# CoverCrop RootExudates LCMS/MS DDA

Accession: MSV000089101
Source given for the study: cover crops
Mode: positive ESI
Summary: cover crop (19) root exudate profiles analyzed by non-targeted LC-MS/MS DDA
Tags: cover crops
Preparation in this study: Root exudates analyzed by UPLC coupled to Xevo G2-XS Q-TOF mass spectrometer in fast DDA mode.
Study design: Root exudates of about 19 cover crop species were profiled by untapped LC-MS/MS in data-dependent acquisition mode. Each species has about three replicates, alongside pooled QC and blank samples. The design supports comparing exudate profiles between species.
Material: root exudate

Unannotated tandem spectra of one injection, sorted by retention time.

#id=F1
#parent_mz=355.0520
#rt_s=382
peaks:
103.0181 [11], 121.0289 [47], 133.0311 [16], 149.0236 [584], 150.0284 [21],
189.0493 [32], 189.0603 [53], 281.0461 [32], 284.7751 [12], 297.0395 [1000],
298.0437 [141], 337.2491 [13]
END

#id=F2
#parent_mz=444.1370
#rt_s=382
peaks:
97.1050 [60], 114.0946 [71], 149.0275 [101], 171.0077 [73], 179.1341 [51],
207.0736 [58], 215.0540 [76], 247.0636 [47], 266.1120 [108], 273.0789 [470],
278.1389 [200], 279.1425 [50], 297.1874 [69], 316.2309 [48], 326.3563 [60],
345.0630 [1000], 345.0848 [55], 346.0656 [120], 352.9896 [46], 369.1974 [47],
373.1745 [63], 398.1732 [54]
END

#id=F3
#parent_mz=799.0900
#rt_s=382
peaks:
149.0236 [145], 150.0259 [14], 207.0654 [1000], 208.0706 [107], 368.9666 [32],
393.2263 [11], 427.0100 [125], 428.0197 [23], 429.0205 [15], 437.1830 [15],
552.2347 [15], 575.0247 [42], 576.0332 [33], 607.1815 [11], 633.0696 [117],
634.0619 [12], 634.0776 [36], 665.1729 [14], 723.0394 [11], 781.0838 [317],
782.0827 [89], 799.0974 [645]
END

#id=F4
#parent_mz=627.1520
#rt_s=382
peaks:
149.0238 [126], 207.0653 [206], 265.1071 [1000], 266.1072 [75], 363.0703 [54],
375.1054 [64], 403.0989 [650], 403.1180 [107], 479.1491 [95], 511.1556 [162]
END

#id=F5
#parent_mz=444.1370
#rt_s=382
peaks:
95.0563 [246], 100.1157 [246], 114.0966 [354], 126.0998 [314], 133.1073 [188],
135.0784 [188], 149.0280 [247], 170.1152 [251], 171.0098 [188], 225.0774 [198],
247.0625 [409], 247.0732 [248], 273.0739 [594], 274.0811 [198], 277.7257 [256],
278.1401 [1000], 324.7670 [469], 345.0435 [228], 345.0631 [942], 362.2047 [213],
366.1508 [198], 426.1569 [271]
END

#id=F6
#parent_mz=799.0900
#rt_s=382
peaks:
149.0254 [96], 189.0549 [22], 207.0657 [1000], 208.0651 [42], 208.0767 [37],
209.0729 [18], 368.9770 [14], 426.0302 [20], 427.0095 [129], 428.0305 [17],
437.1863 [34], 574.0277 [27], 575.0185 [24], 575.0386 [45], 632.0621 [14],
633.0685 [100], 634.0784 [42], 780.0765 [18], 781.0768 [329], 781.1437 [19],
782.0991 [87], 799.0944 [681]
END

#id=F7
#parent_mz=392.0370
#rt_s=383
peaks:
96.0917 [168], 100.1105 [191], 100.1179 [278], 114.0930 [1000], 121.0302 [176],
149.0260 [830], 162.1318 [180], 169.0954 [199], 196.1745 [220], 207.0676 [734],
211.0629 [285], 243.1789 [199], 249.1452 [457], 268.1948 [223], 270.1650 [172],
281.2358 [168], 305.1563 [203], 306.1370 [176], 311.1620 [273], 351.1851 [201],
353.1149 [242], 369.1980 [250]
END

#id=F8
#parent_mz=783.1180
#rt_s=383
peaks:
149.0203 [98], 153.0037 [239], 207.0705 [85], 257.1874 [93], 365.2127 [154],
411.0413 [224], 413.2610 [95], 429.1895 [181], 437.2640 [85], 538.3422 [81],
590.1439 [73], 619.3979 [100], 666.2324 [66], 684.3168 [81], 702.8445 [98],
705.5955 [102], 743.0336 [107], 744.3406 [76], 756.8976 [71], 766.5254 [81],
775.0497 [93], 783.1207 [1000]
END

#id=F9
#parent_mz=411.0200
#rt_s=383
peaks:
100.1157 [660], 114.0857 [350], 114.0919 [926], 144.9891 [458], 149.0259 [1000],
149.0352 [421], 155.1293 [352], 166.1250 [381], 167.1139 [323], 205.0778 [780],
209.1644 [352], 241.1327 [299], 243.0568 [329], 248.2191 [376], 263.0743 [299],
311.2486 [387], 351.2660 [282], 353.0000 [429], 368.2321 [282], 371.1861 [681],
394.3284 [364], 395.3513 [288]
END

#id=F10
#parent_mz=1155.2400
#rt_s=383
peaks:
307.1554 [57], 529.6037 [45], 663.2145 [51], 686.9904 [59], 783.1176 [810],
783.1503 [736], 783.9874 [45], 784.1118 [328], 784.1337 [1000], 786.3795 [45],
897.7496 [65], 949.5803 [112], 968.8998 [156], 969.2358 [163], 1016.0129 [49],
1047.2971 [73], 1051.9009 [47], 1114.9061 [45], 1120.3827 [51], 1120.6364 [45],
1142.1086 [55], 1145.4523 [67]
END

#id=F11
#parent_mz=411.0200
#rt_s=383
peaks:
100.0861 [840], 100.1145 [461], 112.1125 [352], 114.0943 [997], 114.1007 [435],
132.1045 [318], 149.0246 [731], 165.0929 [311], 166.1334 [339], 170.0472 [386],
171.1384 [298], 193.1635 [427], 196.1711 [833], 210.1506 [1000], 210.1671 [434],
215.0508 [400], 265.2312 [454], 282.1913 [311], 329.1917 [311], 353.1005 [488],
364.2086 [366], 364.3489 [630]
END

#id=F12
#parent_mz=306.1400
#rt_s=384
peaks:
83.0869 [12], 92.0501 [26], 103.0214 [16], 120.0438 [45], 133.0297 [165],
148.0389 [1000], 149.0226 [31], 149.0436 [48], 166.0495 [60], 230.1173 [358],
231.1212 [61]
END

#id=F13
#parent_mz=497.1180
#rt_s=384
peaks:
114.0938 [40], 149.0244 [305], 161.0573 [16], 166.1282 [17], 189.0524 [37],
193.0501 [548], 194.0555 [17], 207.0681 [84], 207.0818 [22], 251.0921 [1000],
252.0975 [100], 252.1130 [24], 265.1087 [168], 266.1040 [25], 273.0734 [25],
287.0931 [25], 291.0858 [54], 305.0850 [14], 377.8614 [15], 421.1913 [18],
439.1070 [51], 440.1087 [14]
END

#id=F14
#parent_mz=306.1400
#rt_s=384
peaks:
92.0493 [24], 103.0189 [16], 105.0343 [19], 111.0500 [10], 120.0438 [63],
133.0282 [143], 148.0399 [1000], 149.0221 [26], 149.0359 [39], 149.0469 [20],
166.0508 [30], 230.1184 [397], 231.1221 [32]
END

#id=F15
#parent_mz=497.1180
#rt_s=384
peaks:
149.0246 [305], 150.0285 [13], 193.0497 [440], 207.0601 [36], 207.0683 [62],
233.0472 [26], 247.0567 [28], 251.0907 [1000], 252.0960 [76], 265.1066 [297],
266.1085 [37], 273.0756 [38], 287.0891 [50], 291.0899 [25], 439.1039 [32]
END

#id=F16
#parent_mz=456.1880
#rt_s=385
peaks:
114.0985 [75], 149.0251 [990], 157.0530 [37], 172.0739 [35], 193.0500 [1000],
207.0595 [64], 207.0718 [171], 210.1523 [38], 212.0986 [87], 228.1618 [35],
251.0951 [495], 265.1143 [77], 268.1295 [76], 269.1316 [52], 281.0446 [35],
309.1684 [37], 323.1158 [35], 333.7768 [36], 337.0905 [46], 343.3121 [38],
343.3247 [36], 385.3248 [44]
END

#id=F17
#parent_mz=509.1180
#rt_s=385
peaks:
89.0592 [632], 128.0734 [721], 131.0914 [515], 191.1161 [1000], 196.1283 [632],
200.0350 [529], 210.1460 [618], 211.1363 [470], 213.0686 [529], 229.0440 [662],
265.1056 [897], 289.1562 [618], 290.2263 [603], 330.1653 [691], 333.7706 [647],
382.3121 [544], 389.1783 [544], 449.8211 [485], 481.2516 [515], 490.3865 [691],
493.4065 [535], 501.7607 [485]
END

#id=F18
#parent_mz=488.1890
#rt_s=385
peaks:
110.1117 [12], 114.0966 [15], 149.0226 [58], 171.0630 [13], 189.0542 [43],
207.0618 [117], 207.0728 [103], 208.0759 [35], 247.0954 [35], 247.1088 [29],
265.1071 [1000], 266.1113 [65], 276.7342 [29], 283.2472 [15], 324.2433 [12],
349.2782 [14], 375.1747 [17], 375.2414 [15], 395.1302 [16], 442.2416 [14],
453.1802 [55], 470.2932 [12]
END

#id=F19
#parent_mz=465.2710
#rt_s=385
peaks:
100.1174 [14], 114.0967 [26], 187.1148 [13], 208.1881 [28], 223.1430 [16],
225.2008 [15], 229.0413 [13], 236.2144 [16], 261.0933 [16], 265.1123 [14],
282.2437 [1000], 283.2437 [172], 283.2555 [102], 285.1498 [13], 294.1506 [17],
310.1027 [13], 317.2000 [36], 328.1304 [16], 330.1106 [24], 356.1841 [25],
383.1815 [16], 405.2116 [36]
END

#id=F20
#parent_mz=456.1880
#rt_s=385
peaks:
114.0893 [19], 149.0227 [1000], 161.0591 [23], 174.0645 [27], 189.0661 [24],
193.0485 [511], 193.0613 [101], 207.0666 [120], 209.1709 [26], 215.0545 [21],
228.1122 [19], 228.1609 [30], 229.0506 [29], 233.1015 [20], 245.1444 [21],
248.1188 [19], 251.0926 [250], 265.1028 [19], 268.1107 [28], 268.1206 [23],
348.2538 [31], 394.2657 [19]
END

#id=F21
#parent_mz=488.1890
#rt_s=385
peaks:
114.0967 [21], 129.0589 [23], 147.1231 [20], 149.0235 [93], 171.0755 [43],
189.0564 [59], 207.0656 [303], 247.0927 [49], 253.0575 [24], 265.1078 [1000],
266.1119 [151], 325.1320 [27], 341.2410 [25], 350.2930 [53], 393.3240 [43],
395.1372 [35], 408.2560 [29], 424.3098 [20], 453.1683 [35], 453.1888 [21],
457.4152 [20], 481.4023 [22]
END

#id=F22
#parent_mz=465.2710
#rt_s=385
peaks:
100.1145 [39], 114.0898 [35], 126.0909 [28], 137.0959 [20], 144.0919 [21],
155.1302 [23], 207.0640 [23], 224.2080 [20], 229.0491 [58], 251.1664 [26],
282.2453 [1000], 283.2433 [97], 284.1446 [20], 317.1881 [45], 351.0645 [25],
364.1424 [20], 372.1452 [24], 403.2180 [28], 419.1965 [28], 420.7315 [20],
447.2840 [36], 465.2691 [85]
END

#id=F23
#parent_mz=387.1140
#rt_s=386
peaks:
96.0902 [50], 114.0898 [84], 114.1002 [59], 138.1277 [42], 148.9869 [237],
162.1308 [28], 196.1699 [33], 196.1890 [38], 208.7842 [30], 209.1706 [31],
213.1983 [30], 215.1278 [29], 225.0395 [96], 236.2049 [37], 255.0807 [33],
273.1223 [34], 283.0800 [1000], 284.0824 [90], 287.1478 [220], 305.9004 [28],
378.3121 [36], 379.2973 [29]
END

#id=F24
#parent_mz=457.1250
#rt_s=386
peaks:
130.0889 [18], 138.0931 [51], 149.0234 [1000], 150.0280 [70], 156.1045 [26],
161.0603 [64], 189.0528 [34], 193.0511 [317], 194.0532 [29], 207.0671 [151],
210.1516 [51], 229.0579 [20], 233.0938 [23], 238.1814 [16], 251.0909 [226],
252.0921 [22], 252.1144 [16], 254.1965 [17], 265.1133 [47], 277.1973 [24],
439.3775 [19], 440.2892 [19]
END

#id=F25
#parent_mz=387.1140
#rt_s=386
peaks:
100.1212 [75], 114.0902 [231], 114.0987 [120], 135.0885 [58], 148.9844 [290],
148.9931 [91], 155.1294 [59], 163.0494 [57], 205.1075 [62], 209.1680 [54],
210.1514 [96], 215.1289 [155], 225.0459 [76], 255.0823 [62], 275.1712 [61],
283.0784 [1000], 284.0792 [51], 284.0915 [81], 287.1438 [262], 287.1596 [64],
346.2173 [68], 369.2307 [59]
END

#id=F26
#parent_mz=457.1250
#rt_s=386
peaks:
114.0931 [76], 149.0227 [1000], 149.0304 [249], 150.0243 [47], 155.0344 [28],
161.0580 [66], 171.1717 [23], 193.0504 [514], 194.0531 [41], 196.1794 [52],
207.0678 [124], 208.0719 [45], 210.1460 [25], 251.0913 [348], 252.0955 [40],
265.1086 [85], 319.2221 [23], 351.2089 [22], 398.1765 [23], 398.3266 [24],
414.2919 [24], 416.3121 [23]
END

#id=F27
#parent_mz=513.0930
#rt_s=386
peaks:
114.0953 [239], 116.1056 [267], 121.0514 [188], 135.0820 [358], 191.1097 [188],
216.1311 [438], 216.1437 [273], 223.0354 [210], 223.1419 [227], 225.0758 [233],
247.0704 [324], 251.0993 [468], 265.1075 [1000], 269.2263 [631], 274.1786 [506],
302.2566 [477], 303.1273 [261], 367.1534 [227], 415.2709 [227], 432.2189 [193],
455.2610 [210], 482.1938 [222]
END

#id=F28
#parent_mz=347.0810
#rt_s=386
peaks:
99.0100 [651], 114.0933 [525], 115.0265 [126], 117.0655 [213], 117.0745 [307],
119.0891 [147], 139.0424 [283], 162.9557 [120], 165.0537 [126], 166.0532 [163],
175.1041 [132], 176.0844 [181], 185.0493 [1000], 202.0987 [129], 206.0894 [144],
221.0778 [147], 222.1636 [178], 224.1123 [129], 229.1268 [129], 235.2154 [157],
247.0790 [166], 330.2880 [230]
END

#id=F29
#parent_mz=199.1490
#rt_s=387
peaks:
55.0532 [115], 55.9403 [93], 72.0430 [74], 73.8964 [71], 74.0956 [1000],
76.9310 [99], 83.0856 [247], 89.9424 [93], 96.9677 [151], 100.0720 [236],
100.0797 [80], 127.0556 [99], 141.0687 [80], 143.0858 [151], 153.0512 [77],
157.0593 [69], 169.0829 [99], 169.0942 [68], 172.1083 [74], 183.1041 [66],
185.1078 [71], 194.0739 [107]
END

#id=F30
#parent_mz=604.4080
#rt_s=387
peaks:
104.1131 [185], 133.0866 [236], 157.0435 [205], 207.0656 [1000], 207.0758 [471],
228.1623 [430], 265.1043 [375], 307.1634 [190], 325.2190 [213], 337.1259 [213],
369.2536 [185], 381.1180 [203], 421.1108 [213], 423.2075 [278], 464.0672 [213],
489.2159 [194], 496.7285 [264], 497.2444 [208], 533.3863 [315], 539.7489 [190],
583.4072 [240], 589.4159 [208]
END

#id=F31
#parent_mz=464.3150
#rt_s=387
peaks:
113.0668 [198], 114.0900 [679], 115.0943 [186], 149.0201 [279], 149.0251 [694],
155.1151 [225], 162.1142 [186], 210.1441 [279], 213.2068 [221], 228.1616 [241],
229.0451 [182], 282.2437 [1000], 313.2719 [190], 314.2406 [373], 332.7676 [186],
344.1633 [287], 349.1680 [186], 407.0846 [357], 420.2378 [214], 423.2279 [326],
447.2562 [229], 448.2518 [214]
END

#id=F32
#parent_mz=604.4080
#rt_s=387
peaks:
149.0229 [259], 149.0328 [320], 171.1015 [166], 207.0662 [423], 227.1728 [170],
235.1575 [344], 249.1239 [180], 260.1833 [178], 262.0851 [206], 265.1101 [1000],
282.1217 [166], 295.2058 [178], 368.1887 [198], 398.3242 [174], 402.2648 [223],
408.3069 [190], 467.1525 [182], 503.4090 [227], 587.2828 [174], 587.3240 [198],
587.3436 [226], 595.7554 [243]
END

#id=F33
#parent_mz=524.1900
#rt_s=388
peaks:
114.0901 [108], 114.0948 [72], 200.0878 [72], 203.1202 [49], 210.1494 [61],
227.1731 [49], 228.1596 [55], 228.1750 [60], 232.0715 [1000], 233.0721 [106],
261.0839 [388], 286.1162 [350], 315.1320 [926], 316.1342 [139], 361.3001 [52],
387.8196 [52], 397.3077 [61], 453.3630 [62], 473.7148 [52], 478.2920 [93],
496.2620 [61], 506.3008 [61]
END

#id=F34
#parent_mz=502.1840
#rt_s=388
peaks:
114.0936 [55], 193.0577 [127], 194.0587 [37], 196.1740 [40], 210.0875 [130],
212.1738 [41], 221.0931 [192], 221.1256 [107], 239.0982 [99], 247.1056 [63],
251.1791 [48], 264.1372 [85], 267.2239 [37], 293.1482 [365], 331.1158 [223],
332.1245 [54], 345.0531 [43], 403.0998 [1000], 404.0979 [192], 411.6626 [53],
426.3525 [39], 437.8557 [38]
END

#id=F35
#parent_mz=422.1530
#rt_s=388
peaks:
83.0818 [41], 98.0234 [150], 98.0291 [41], 114.0934 [42], 121.0285 [118],
128.0740 [51], 146.1028 [60], 149.0230 [1000], 150.0328 [103], 177.0638 [67],
180.0971 [73], 180.1073 [147], 207.0644 [261], 225.1343 [43], 256.1611 [134],
263.1003 [68], 293.7190 [52], 295.1543 [43], 304.0834 [63], 323.0289 [54],
404.1624 [78], 422.1513 [47]
END

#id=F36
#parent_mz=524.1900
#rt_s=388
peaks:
114.0906 [43], 188.0764 [50], 188.0842 [44], 209.1658 [30], 210.1529 [39],
215.1078 [37], 217.0959 [29], 232.0705 [1000], 233.0669 [40], 233.0829 [54],
261.0841 [237], 261.1001 [72], 286.1164 [292], 287.1164 [49], 305.2606 [49],
310.1926 [38], 310.2513 [30], 315.1314 [592], 316.1396 [56], 378.3098 [29],
478.1677 [41], 507.1932 [28]
END

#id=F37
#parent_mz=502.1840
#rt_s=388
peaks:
149.0286 [57], 192.0719 [42], 193.0583 [133], 204.1322 [54], 210.0844 [48],
221.0926 [132], 221.1272 [129], 222.0919 [47], 239.1006 [57], 247.1137 [46],
249.1664 [50], 264.1362 [68], 265.1082 [70], 279.1369 [43], 293.1436 [147],
293.1541 [437], 305.1009 [72], 331.1102 [68], 331.1267 [48], 403.1024 [1000],
404.1048 [178], 473.7920 [45]
END

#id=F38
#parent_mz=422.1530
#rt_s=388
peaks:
98.0286 [266], 115.0963 [61], 149.0233 [1000], 150.0260 [66], 150.0333 [95],
152.1031 [45], 180.1044 [100], 180.1134 [73], 207.0639 [632], 207.0811 [132],
227.9733 [51], 230.1206 [62], 256.1559 [44], 309.1780 [52], 319.1567 [86],
330.1599 [48], 335.1901 [48], 346.1132 [60], 362.2861 [60], 363.2190 [55],
365.1626 [46], 422.1560 [50]
END

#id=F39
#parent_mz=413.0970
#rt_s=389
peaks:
121.0302 [37], 133.0280 [23], 149.0233 [529], 156.1501 [20], 189.0548 [376],
190.0751 [22], 191.0752 [21], 196.0959 [20], 196.1824 [18], 207.0670 [179],
210.1475 [20], 222.1513 [22], 247.1043 [23], 259.2047 [42], 297.0409 [1000],
298.0426 [69], 298.0524 [24], 313.2515 [20], 322.1023 [21], 329.1595 [17],
355.0834 [190], 356.0955 [93]
END

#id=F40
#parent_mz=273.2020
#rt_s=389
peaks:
77.0402 [55], 81.0765 [111], 82.0649 [187], 107.0904 [133], 109.0787 [257],
116.9737 [49], 123.0925 [68], 135.0496 [71], 139.0818 [82], 141.0725 [57],
143.0834 [57], 143.0929 [176], 157.0961 [60], 164.1412 [106], 164.1481 [134],
169.0545 [73], 175.0656 [58], 191.1563 [1000], 192.1481 [89], 196.1111 [60],
215.1510 [73], 215.1648 [64]
END

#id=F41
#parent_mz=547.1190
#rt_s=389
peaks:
114.0898 [23], 114.0967 [17], 149.0239 [450], 150.0317 [22], 184.0755 [123],
184.0874 [19], 189.0507 [22], 192.1431 [16], 207.0654 [1000], 208.0675 [38],
247.0956 [25], 265.1097 [18], 297.0383 [27], 308.7255 [25], 309.7425 [20],
355.0830 [116], 360.1399 [16], 397.3094 [21], 413.1196 [233], 413.1358 [50],
414.1246 [51], 427.1932 [18]
END

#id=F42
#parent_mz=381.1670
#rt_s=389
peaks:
99.0109 [706], 100.0126 [141], 100.0195 [125], 114.0885 [176], 121.1020 [122],
134.0633 [136], 135.1180 [131], 149.0228 [1000], 149.0615 [141], 157.0475 [128],
189.0523 [221], 189.0661 [173], 202.0802 [244], 205.0885 [125], 207.0688 [236],
213.1287 [234], 300.1985 [122], 301.2192 [119], 321.1687 [131], 345.1689 [128],
363.1856 [164], 381.1690 [130]
END

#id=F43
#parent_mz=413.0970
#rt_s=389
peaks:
114.0930 [48], 121.0269 [24], 121.0678 [24], 149.0241 [697], 149.0988 [20],
150.0277 [60], 189.0548 [303], 189.0627 [103], 190.0660 [25], 207.0650 [152],
297.0389 [1000], 298.0345 [55], 298.0443 [101], 298.0600 [19], 309.2781 [17],
321.0750 [27], 339.0884 [18], 354.1527 [17], 355.0833 [240], 356.0839 [95],
373.2046 [17], 395.1555 [20]
END

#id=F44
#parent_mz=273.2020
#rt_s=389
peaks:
82.0705 [116], 87.0032 [135], 91.0564 [290], 109.0734 [363], 111.0774 [142],
114.0922 [195], 119.0760 [105], 120.0940 [124], 140.9222 [213], 141.0762 [183],
149.0371 [243], 162.1303 [109], 164.1485 [263], 191.1530 [1000], 191.1660 [412],
216.0918 [288], 227.1438 [109], 230.1665 [176], 233.0672 [124], 255.1516 [191],
256.2737 [180], 259.2353 [127]
END

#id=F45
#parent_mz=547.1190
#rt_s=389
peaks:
114.0923 [28], 149.0244 [364], 150.0266 [14], 166.1307 [16], 175.0382 [17],
184.0785 [78], 189.0557 [16], 207.0655 [1000], 208.0696 [92], 208.0770 [38],
220.1926 [22], 277.0685 [12], 297.0378 [16], 355.0773 [56], 355.0944 [47],
356.0864 [22], 381.1206 [25], 413.1173 [112], 413.1327 [184], 414.1392 [29],
467.3915 [14], 500.4025 [14]
END

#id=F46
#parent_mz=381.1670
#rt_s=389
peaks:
107.0827 [98], 121.0311 [114], 133.1018 [75], 149.0260 [1000], 150.0240 [110],
161.0967 [101], 162.1176 [94], 167.1134 [81], 187.0654 [81], 189.0526 [141],
189.0626 [117], 193.0635 [85], 197.0166 [81], 203.1091 [72], 204.0837 [114],
207.0646 [226], 207.0759 [123], 217.1144 [72], 219.1361 [81], 277.0659 [79],
301.0678 [72], 350.2614 [90]
END

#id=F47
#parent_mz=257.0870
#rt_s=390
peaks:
91.0550 [1000], 91.0594 [360], 105.0344 [461], 105.0710 [287], 111.0817 [201],
115.0553 [202], 128.0591 [234], 129.0718 [325], 131.0850 [340], 141.0719 [596],
142.0820 [302], 143.0878 [160], 153.0700 [186], 155.0857 [984], 155.0938 [184],
165.0723 [188], 168.0921 [397], 183.1172 [293], 192.0978 [164], 193.1010 [224],
201.1329 [181], 209.0495 [197]
END

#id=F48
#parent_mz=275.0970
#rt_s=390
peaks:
77.0377 [323], 91.0545 [341], 105.0328 [1000], 105.0397 [348], 105.0691 [160],
105.0754 [189], 111.0654 [209], 111.0785 [233], 129.0728 [172], 141.0769 [252],
157.1053 [347], 173.0599 [175], 177.1039 [186], 203.0844 [314], 203.0944 [360],
211.1176 [597], 229.1255 [156], 230.0940 [372], 230.1086 [577], 258.0872 [336],
258.0979 [340], 258.1112 [168]
END

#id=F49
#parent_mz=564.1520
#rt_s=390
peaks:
111.0950 [109], 116.0715 [62], 137.1006 [45], 149.0216 [219], 149.0311 [162],
181.1214 [62], 207.0666 [1000], 208.0695 [64], 210.1496 [42], 235.2249 [40],
259.1473 [49], 301.0792 [48], 352.1981 [45], 355.0827 [40], 381.1305 [52],
408.8007 [50], 413.1231 [380], 414.1262 [177], 464.8336 [45], 525.2076 [40],
529.2411 [54], 542.7779 [56]
END

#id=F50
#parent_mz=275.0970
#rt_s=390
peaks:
77.0404 [284], 91.0548 [624], 105.0332 [1000], 111.0819 [324], 112.0876 [135],
118.0717 [128], 131.0847 [211], 135.0833 [119], 137.0566 [122], 145.0292 [181],
147.0782 [142], 153.0229 [154], 155.0880 [389], 159.0854 [134], 182.0783 [135],
183.1129 [123], 193.1378 [543], 202.0839 [397], 203.0875 [227], 211.1122 [265],
229.1251 [243], 230.0976 [745]
END

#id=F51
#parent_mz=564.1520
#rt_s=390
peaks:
100.1096 [63], 149.0187 [166], 149.0268 [111], 193.0403 [90], 207.0647 [1000],
208.0708 [169], 211.1516 [66], 227.1793 [122], 249.0799 [71], 265.1056 [62],
265.1205 [78], 276.0137 [117], 279.0964 [62], 293.1094 [119], 355.0864 [71],
355.1044 [85], 382.1176 [65], 413.1113 [174], 413.1291 [339], 414.1434 [62],
425.0551 [93], 543.3091 [161]
END

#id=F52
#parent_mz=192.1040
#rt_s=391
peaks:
66.0196 [37], 72.0818 [23], 81.0671 [38], 91.0554 [1000], 93.0276 [33],
104.0585 [92], 106.0740 [69], 108.9689 [27], 110.9794 [22], 118.0696 [35],
119.0490 [609], 121.0226 [58], 121.0283 [198], 121.0379 [87], 149.0238 [389],
149.0860 [22], 151.0456 [51], 151.0567 [228], 152.0565 [39], 174.8209 [72],
178.0709 [26], 178.0773 [92]
END

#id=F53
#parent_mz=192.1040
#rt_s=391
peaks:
68.9801 [89], 75.0297 [24], 79.0603 [34], 91.0550 [1000], 92.0557 [78],
95.0834 [45], 96.0883 [25], 105.0727 [25], 110.0073 [43], 117.0746 [31],
118.0623 [30], 119.0441 [299], 119.0515 [938], 119.0798 [25], 121.0302 [231],
149.0213 [80], 149.0296 [148], 150.0865 [30], 151.0547 [123], 152.0713 [62],
178.0707 [77], 178.0803 [194]
END

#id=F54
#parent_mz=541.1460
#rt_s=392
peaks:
114.0848 [51], 149.0176 [68], 149.0255 [48], 161.0712 [67], 207.0621 [338],
207.0751 [92], 215.0530 [68], 229.0463 [1000], 229.0581 [446], 230.0498 [131],
243.1063 [47], 265.1079 [442], 295.1102 [69], 317.1020 [134], 335.1204 [62],
391.2265 [79], 421.1115 [237], 421.1229 [125], 422.1234 [52], 466.8554 [50],
483.1240 [60], 501.1264 [55]
END

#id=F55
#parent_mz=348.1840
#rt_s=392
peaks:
79.0494 [386], 97.0693 [1000], 110.1022 [515], 133.1054 [347], 145.0951 [356],
168.1475 [337], 193.0675 [337], 193.0845 [347], 193.1243 [386], 213.1953 [446],
217.1739 [594], 220.1219 [534], 223.1644 [465], 229.1160 [366], 232.2090 [871],
249.1308 [505], 262.0855 [376], 287.2005 [356], 289.1421 [782], 302.2152 [753],
331.1426 [406], 331.2230 [564]
END

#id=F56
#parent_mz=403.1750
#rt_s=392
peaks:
77.0381 [781], 106.0493 [507], 114.0873 [945], 114.0995 [1000], 149.0226 [589],
176.0896 [671], 189.0938 [616], 223.0191 [575], 229.0476 [589], 230.0498 [616],
262.1196 [507], 279.2010 [548], 286.1037 [685], 303.2061 [603], 308.1175 [699],
321.2565 [945], 326.2963 [835], 359.2340 [822], 362.1601 [507], 362.1927 [575],
385.2080 [986], 386.1940 [507]
END

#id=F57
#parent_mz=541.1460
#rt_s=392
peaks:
83.0508 [37], 139.1003 [36], 147.1036 [37], 149.0237 [223], 189.0569 [36],
207.0702 [117], 229.0470 [1000], 230.0550 [76], 265.1022 [161], 265.1151 [150],
266.1144 [51], 291.2113 [37], 294.1419 [64], 295.1139 [36], 295.1273 [64],
335.1187 [115], 363.0723 [49], 374.7940 [52], 421.0989 [32], 421.1176 [171],
430.2786 [32], 483.1368 [58]
END

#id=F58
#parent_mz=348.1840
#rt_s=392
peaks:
91.0513 [311], 93.0730 [410], 95.0849 [377], 100.1206 [508], 119.0916 [352],
160.1178 [295], 180.1106 [385], 199.0886 [303], 200.0790 [352], 216.0897 [295],
221.0684 [279], 232.2334 [246], 237.2029 [254], 248.1316 [320], 248.1676 [402],
253.1956 [270], 266.1320 [516], 267.1750 [401], 291.1524 [328], 302.2135 [1000],
305.1287 [287], 305.2397 [295]
END

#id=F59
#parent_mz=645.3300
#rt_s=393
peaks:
205.1117 [345], 207.0665 [437], 245.1725 [368], 263.9766 [483], 265.1103 [1000],
266.2130 [333], 329.0526 [391], 397.1097 [575], 412.0498 [391], 432.1703 [448],
440.1561 [506], 471.2262 [391], 479.1980 [425], 494.1248 [379], 530.2866 [368],
546.2585 [494], 566.3231 [333], 567.4202 [552], 582.9810 [333], 610.3633 [529],
624.4422 [379], 636.9931 [322]
END

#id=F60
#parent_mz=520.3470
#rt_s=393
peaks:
114.0906 [379], 115.0974 [316], 149.0260 [513], 150.0974 [379], 207.0667 [544],
245.1636 [655], 251.0820 [324], 265.1038 [308], 342.9444 [466], 346.0647 [402],
380.0686 [458], 410.2513 [339], 410.3130 [371], 419.0627 [363], 425.9641 [347],
461.1437 [1000], 462.1410 [308], 476.7010 [316], 485.2593 [363], 493.1547 [552],
498.2729 [402], 503.2272 [521]
END
